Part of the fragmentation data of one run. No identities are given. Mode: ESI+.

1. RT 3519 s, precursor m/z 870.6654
m/z Height
91.054 2.2
93.069 3.2
95.085 10.5
99.044 3.1
107.085 3.1
109.101 6.7
121.101 3.5
124.999 3.5
135.116 3.0
146.981 2.3
184.073 59.7
246.088 9.2
307.262 41.3
309.278 100.0

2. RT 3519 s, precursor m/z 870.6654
m/z Height
184.115 5.6
307.305 66.8
309.310 95.0
309.915 5.9
615.852 6.2
684.698 5.2
685.771 100.0
729.734 66.1
810.614 9.8
811.638 36.3
812.802 20.3
838.850 5.6
852.837 33.6
853.909 7.6

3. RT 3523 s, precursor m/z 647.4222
m/z Height
479.228 10.2
479.275 6.8
535.276 44.0
535.342 92.9
591.353 100.0
647.421 82.8

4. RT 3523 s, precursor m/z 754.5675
m/z Height
95.085 18.4
120.966 34.7
121.101 15.6
164.008 50.0
184.073 21.1
266.284 16.1
267.287 18.7
364.261 14.9
365.264 21.6
389.305 49.8
390.308 100.0
391.311 74.1
591.533 46.0
613.515 33.2

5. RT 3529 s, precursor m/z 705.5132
m/z Height
95.085 3.1
184.073 100.0
185.077 9.5
267.286 3.0
314.277 5.1
315.279 3.4
339.289 15.4
340.292 35.1
341.295 32.1
342.297 15.0
365.263 4.2
366.265 4.3
535.333 2.8
591.394 3.7

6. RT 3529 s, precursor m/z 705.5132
m/z Height
184.084 23.4
339.363 11.1
340.360 26.9
341.365 22.6
364.331 63.9
365.347 100.0
366.318 76.4
367.320 23.2
391.379 16.5
392.366 12.3
563.702 8.6
564.659 16.6
686.684 29.6
687.734 29.4

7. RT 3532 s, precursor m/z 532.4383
m/z Height
513.623 3.6
514.628 23.2
515.541 100.0

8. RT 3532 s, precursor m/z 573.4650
m/z Height
233.130 25.8
234.138 5.5
300.345 8.0
313.276 6.7
317.328 9.7
384.365 9.2
468.520 14.8
489.542 4.6
517.631 11.9
527.768 5.1
537.702 5.2
554.667 23.8
555.629 100.0
556.596 20.0

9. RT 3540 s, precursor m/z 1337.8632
m/z Height
733.688 24.7
736.665 50.5
744.961 29.8
768.650 36.8
769.969 28.6
770.891 100.0
774.798 72.7
786.801 47.9
800.949 51.4
971.951 41.8
981.985 31.2
1134.894 32.1
1280.236 27.2
1320.241 53.6

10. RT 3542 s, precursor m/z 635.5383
m/z Height
307.327 29.0
523.389 9.1
579.451 100.0
617.602 11.9
618.618 8.4

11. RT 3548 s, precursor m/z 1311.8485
m/z Height
552.452 9.9
566.772 12.2
623.465 18.2
683.882 11.4
744.809 83.8
746.809 100.0
774.766 54.1
1081.899 8.7
1090.724 20.2
1163.827 17.4
1210.005 15.9
1258.291 8.6
1293.330 10.5
1294.050 12.5

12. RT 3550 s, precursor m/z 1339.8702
m/z Height
309.369 10.3
566.939 8.5
760.826 8.6
774.653 100.0
786.842 9.0
800.756 34.4
803.396 13.6
942.639 9.0
972.755 10.3
1050.079 8.5
1118.964 9.4
1154.336 15.2
1198.496 8.8
1297.670 8.7

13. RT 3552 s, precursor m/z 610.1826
m/z Height
149.045 17.0
167.055 5.0
221.084 26.4
225.042 2.7
239.094 15.9
266.998 3.7
281.051 13.0
285.009 27.7
299.061 22.2
344.976 4.9
355.069 100.0
400.984 11.5
415.036 10.9
418.995 7.8

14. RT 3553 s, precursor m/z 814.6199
m/z Height
184.069 100.0
185.022 25.0
186.028 8.6
629.667 6.6
755.662 4.4
771.607 11.3

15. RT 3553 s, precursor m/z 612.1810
m/z Height
149.045 73.1
221.084 62.9
223.080 24.8
239.094 36.2
281.051 25.2
285.009 93.6
286.009 40.2
287.006 65.5
299.061 45.1
301.058 37.2
355.069 67.3
356.070 43.8
357.067 100.0
402.982 33.5

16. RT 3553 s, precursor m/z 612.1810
m/z Height
221.058 4.7
281.057 5.4
282.143 2.9
283.081 4.7
355.113 72.5
356.113 61.5
357.068 100.0
357.731 4.1
371.123 3.9
372.116 4.3
373.102 5.8
579.205 10.2
594.482 2.8
595.211 5.2

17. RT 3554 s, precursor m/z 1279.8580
m/z Height
632.101 57.0
695.859 53.8
791.066 42.3
813.800 53.5
839.790 57.5
973.032 59.6
1023.994 100.0
1058.155 41.4
1092.209 68.0
1103.990 75.7
1118.026 74.8
1135.941 80.0
1247.974 44.5
1262.272 60.6

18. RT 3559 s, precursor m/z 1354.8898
m/z Height
308.329 15.3
595.113 22.0
747.790 32.7
770.897 53.2
771.734 32.3
786.730 59.4
787.786 100.0
815.732 15.3
923.720 15.5
1068.644 17.9
1297.389 16.1
1319.315 21.8
1337.192 37.1
1339.399 24.1

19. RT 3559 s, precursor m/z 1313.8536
m/z Height
425.268 5.7
628.408 5.6
746.789 100.0
747.863 30.1
748.753 8.3
774.775 20.4
848.452 6.3
973.724 7.6
1022.983 21.3
1027.709 16.3
1043.363 5.8
1110.880 6.1
1258.715 5.4
1296.139 12.0

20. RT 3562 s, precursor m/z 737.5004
m/z Height
102.091 2.7
116.107 3.0
123.117 15.8
146.981 3.4
184.073 35.1
185.076 13.0
186.077 7.9
294.315 6.3
295.318 8.6
296.322 3.2
311.294 7.7
328.319 2.3
368.351 100.0
394.368 4.1

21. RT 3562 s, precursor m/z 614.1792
m/z Height
149.045 61.1
151.041 30.7
221.084 34.7
223.080 46.2
241.091 27.7
285.009 46.4
286.009 37.3
287.006 96.6
288.006 33.3
301.058 49.8
357.067 100.0
358.067 43.8
359.065 54.8
404.979 27.0

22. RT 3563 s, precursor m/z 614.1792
m/z Height
221.083 3.0
223.144 4.0
283.124 5.9
355.103 20.4
356.113 31.8
357.106 100.0
358.082 54.4
359.077 65.7
373.153 4.8
374.135 2.8
375.087 3.2
581.206 11.6
596.453 3.3
597.271 7.4

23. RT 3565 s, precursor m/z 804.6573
m/z Height
95.085 2.1
125.000 2.1
146.981 4.0
164.008 2.9
184.073 100.0
185.077 12.2
186.077 12.1
292.298 2.2
309.279 3.7
390.274 3.0
415.319 13.5
621.474 2.7
663.531 8.2
745.513 2.6

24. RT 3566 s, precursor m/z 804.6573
m/z Height
184.089 14.8
390.357 100.0
415.447 44.9
416.419 9.8
418.414 13.5
419.392 23.6
420.461 14.9
605.800 16.9
619.698 41.4
635.652 20.9
663.716 45.0
745.676 25.7
761.707 24.3
786.821 49.7

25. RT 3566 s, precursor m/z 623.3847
m/z Height
399.135 6.4
455.198 36.3
511.260 100.0
567.322 18.9

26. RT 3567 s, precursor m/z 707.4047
m/z Height
95.085 15.1
97.101 7.9
109.101 9.5
111.117 3.4
123.117 5.1
125.000 4.1
137.132 2.0
184.073 100.0
185.076 14.2
322.014 11.8

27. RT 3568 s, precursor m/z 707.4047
m/z Height
184.055 36.6
184.981 3.4
322.035 29.8
333.373 25.7
351.385 100.0
564.651 3.6
565.647 11.6
566.649 7.9
688.799 6.2
689.800 18.8
690.487 47.1

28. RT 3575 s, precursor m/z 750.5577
m/z Height
164.008 16.5
184.073 100.0
185.076 31.8
186.077 23.1
187.081 3.7
264.218 3.6
361.276 7.3
367.730 3.4
387.289 17.0
510.323 3.5
609.531 5.1
701.395 4.8
707.497 20.0
741.848 4.2

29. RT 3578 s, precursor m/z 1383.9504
m/z Height
492.847 41.6
571.184 37.5
613.714 24.9
643.904 23.3
646.168 24.2
735.975 23.7
760.498 73.6
782.667 62.2
814.053 45.1
1021.014 80.1
1182.929 70.6
1368.586 26.1
1371.310 100.0
1373.764 35.6

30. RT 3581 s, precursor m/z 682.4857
m/z Height
354.372 5.0
502.523 10.0
506.725 4.5
525.197 4.6
570.592 5.5
584.685 10.6
605.791 7.8
621.576 5.8
622.735 7.9
626.603 4.4
645.737 6.4
646.638 5.1
664.797 36.4
665.640 100.0

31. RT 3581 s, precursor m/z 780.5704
m/z Height
91.054 10.0
93.070 16.2
95.086 17.4
105.070 10.7
119.085 7.8
135.116 7.8
184.073 73.8
294.314 13.3
295.317 13.6
387.289 51.1
388.292 100.0
389.296 74.9
392.291 13.0
393.295 16.1

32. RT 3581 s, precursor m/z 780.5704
m/z Height
295.353 2.5
387.295 18.8
388.336 40.8
389.308 28.1
391.361 3.1
392.354 70.6
393.333 100.0
394.324 53.9
419.337 2.9
638.790 3.0
639.646 35.0
721.576 2.8
761.703 3.3
762.664 34.9

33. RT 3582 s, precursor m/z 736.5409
m/z Height
125.000 3.9
184.073 100.0
185.076 25.7
186.077 7.9
294.315 41.4
295.318 40.2
296.321 8.5
495.266 5.6
551.327 9.4
607.392 4.8

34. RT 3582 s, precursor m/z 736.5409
m/z Height
184.040 57.2
184.972 13.9
186.093 4.5
294.333 33.0
295.307 37.9
378.380 2.1
448.420 3.0
449.477 2.3
607.563 5.4
663.535 100.0
664.456 3.5
692.723 3.8
718.769 5.1
719.671 3.9

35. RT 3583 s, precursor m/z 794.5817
m/z Height
184.025 85.5
184.812 2.3
508.570 3.3
526.407 9.9
614.766 2.8
653.646 100.0
654.598 2.4
735.607 12.7

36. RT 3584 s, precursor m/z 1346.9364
m/z Height
356.687 16.9
658.106 100.0
762.640 34.2
763.871 63.8
844.747 15.2
860.869 9.4
878.967 18.5
1133.245 13.6
1144.045 75.9
1191.224 10.9
1194.769 17.5
1267.493 15.2
1328.405 22.9
1329.165 10.7

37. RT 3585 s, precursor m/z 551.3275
m/z Height
383.140 8.1
384.143 12.1
439.202 25.6
440.206 51.1
495.265 28.3
496.268 100.0
551.328 3.6

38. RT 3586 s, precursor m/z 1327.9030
m/z Height
495.374 26.7
496.311 34.3
497.415 8.6
551.431 29.7
552.471 29.2
553.446 10.6
566.816 3.3
607.521 25.8
608.463 36.1
609.614 12.8
663.534 52.6
664.579 100.0
665.631 47.8
762.724 8.5

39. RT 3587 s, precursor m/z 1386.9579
m/z Height
453.134 30.2
457.434 26.7
459.281 30.3
572.890 21.5
646.813 33.6
764.545 25.1
821.070 100.0
845.500 21.4
910.466 26.7
1020.938 23.3
1021.921 46.2
1183.368 49.9
1183.993 67.2
1369.193 69.7

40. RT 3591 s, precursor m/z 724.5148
m/z Height
184.163 7.8
311.348 24.0
361.403 18.4
364.330 76.3
386.445 4.5
600.745 4.7
663.760 6.8
664.697 23.9
665.584 100.0
668.740 4.8
681.688 47.9
706.121 4.5
706.795 23.0
707.802 7.7

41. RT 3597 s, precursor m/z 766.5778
m/z Height
184.032 11.4
185.098 2.9
186.073 2.8
378.311 100.0
389.357 37.9
390.323 3.3
406.422 3.5
585.791 3.8
586.726 5.1
611.672 4.8
625.668 21.2
707.637 4.9
748.819 17.7
749.666 2.4

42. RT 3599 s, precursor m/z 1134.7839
m/z Height
357.393 27.0
459.661 29.1
461.101 23.7
463.657 33.7
498.478 100.0
507.073 22.7
648.837 41.4
678.794 17.3
768.468 22.1
872.106 26.4
946.952 19.1
972.019 76.8
1081.197 16.5
1088.974 35.6

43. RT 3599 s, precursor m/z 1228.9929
m/z Height
334.931 17.7
441.502 28.3
540.495 27.2
577.732 18.6
643.617 22.1
697.745 23.1
720.617 22.5
726.445 15.6
754.774 21.7
788.823 100.0
789.819 58.3
1032.363 15.8
1039.053 25.7
1212.153 33.3

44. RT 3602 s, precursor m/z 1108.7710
m/z Height
309.317 74.3
325.330 100.0
353.331 70.7
469.555 84.8
471.277 74.6
480.982 36.6
645.489 44.8
647.723 68.5
666.734 36.2
690.026 41.0
856.719 41.9
1077.307 73.2
1080.037 48.8
1102.153 36.1

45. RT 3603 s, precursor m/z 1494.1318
m/z Height
605.668 72.6
606.674 100.0
607.664 47.4
745.914 4.5
746.786 44.5
747.738 62.2
748.728 34.3

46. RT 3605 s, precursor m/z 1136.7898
m/z Height
311.352 46.0
538.630 44.7
619.162 36.5
633.879 57.2
875.041 62.2
937.835 40.8
955.393 49.3
1090.273 62.8
1101.295 57.7
1102.215 35.9
1105.203 100.0
1109.912 57.2
1118.049 53.8
1119.361 47.8

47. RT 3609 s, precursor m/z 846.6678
m/z Height
184.139 56.1
508.454 4.1
590.824 3.2
591.775 9.3
659.753 3.4
661.725 100.0
662.969 7.5
705.704 60.1
786.848 3.7
787.743 32.3
788.782 42.6
810.900 3.3
814.834 4.6
828.761 14.9

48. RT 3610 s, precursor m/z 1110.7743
m/z Height
410.386 17.8
480.382 31.1
498.589 100.0
500.449 17.7
523.285 16.1
540.784 25.5
892.600 20.5
995.446 21.3
1051.237 16.6
1054.386 15.4
1079.164 20.6
1093.410 23.3
1097.311 15.8
1110.781 93.9

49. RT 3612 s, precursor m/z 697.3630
m/z Height
305.307 20.0
323.311 100.0
323.917 3.0
340.029 27.3
566.671 7.7
678.942 7.3
680.297 89.2

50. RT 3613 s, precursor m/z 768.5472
m/z Height
95.085 9.0
109.101 5.9
120.966 55.8
145.997 4.8
164.008 94.8
184.073 58.8
203.179 5.1
341.304 26.0
390.308 5.8
441.237 7.7
605.549 82.5
627.532 100.0
709.512 4.7
725.507 14.4

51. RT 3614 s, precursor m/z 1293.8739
m/z Height
586.706 34.0
604.699 36.3
815.901 20.2
850.924 15.4
928.989 66.9
937.854 10.8
1091.073 100.0
1121.989 16.1
1130.649 17.2
1132.154 15.5
1238.086 21.4
1244.673 17.0
1252.589 12.2
1275.926 21.1

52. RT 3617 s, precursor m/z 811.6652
m/z Height
184.018 100.0
184.884 3.8
627.690 2.1
628.651 12.4
751.664 15.0
752.665 90.3
793.760 26.0

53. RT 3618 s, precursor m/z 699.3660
m/z Height
306.380 9.1
307.291 8.9
323.346 88.5
324.374 55.1
325.371 48.6
340.050 14.9
341.062 11.2
342.050 22.2
680.609 15.3
681.603 46.0
682.486 100.0

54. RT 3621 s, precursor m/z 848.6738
m/z Height
184.056 14.0
663.810 5.7
707.732 100.0
708.628 2.4
789.714 14.1
790.781 3.8
830.773 5.5
831.790 2.6

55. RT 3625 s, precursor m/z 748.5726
m/z Height
184.051 18.4
185.014 3.8
364.319 2.1
605.691 8.9
606.699 12.5
607.677 100.0
608.524 2.2

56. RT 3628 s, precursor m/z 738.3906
m/z Height
184.064 7.0
264.333 6.4
361.340 25.1
378.342 86.0
400.326 10.8
558.779 22.6
576.769 6.7
597.689 11.8
663.593 32.8
665.571 9.2
695.636 100.0
720.017 9.1
720.724 25.7
721.705 6.4

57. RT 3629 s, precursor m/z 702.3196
m/z Height
339.352 22.7
364.353 100.0
390.347 10.2
392.336 9.6
584.770 3.4
683.786 5.1
684.693 23.2

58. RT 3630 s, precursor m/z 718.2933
m/z Height
184.073 100.0
326.276 2.5
339.289 9.5
340.292 14.2
341.294 6.7
379.279 2.5
577.515 12.0

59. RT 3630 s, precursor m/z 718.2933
m/z Height
184.045 24.8
325.302 3.7
326.279 3.6
339.338 22.2
340.323 23.5
341.368 3.4
378.331 100.0
379.342 97.5
380.314 11.9
392.393 16.2
393.369 20.0
577.609 47.6
699.726 34.0
700.709 10.5

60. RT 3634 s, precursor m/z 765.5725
m/z Height
125.000 3.5
184.073 100.0
185.076 34.7
186.077 28.4
187.079 2.3
250.252 6.8
251.257 4.6
262.252 65.8
263.256 39.4
264.268 5.0
280.263 6.7
281.266 4.3
340.322 5.0
587.594 2.3

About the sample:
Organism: Homo sapiens
Acquired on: LTQ Orbitrap Velos
Sample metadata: material: primary lung fibroblasts; method: lipidomics LC-MS/MS, HSST3 column, positive mode; time: 24 h; treatment: mock infection (control)
Project: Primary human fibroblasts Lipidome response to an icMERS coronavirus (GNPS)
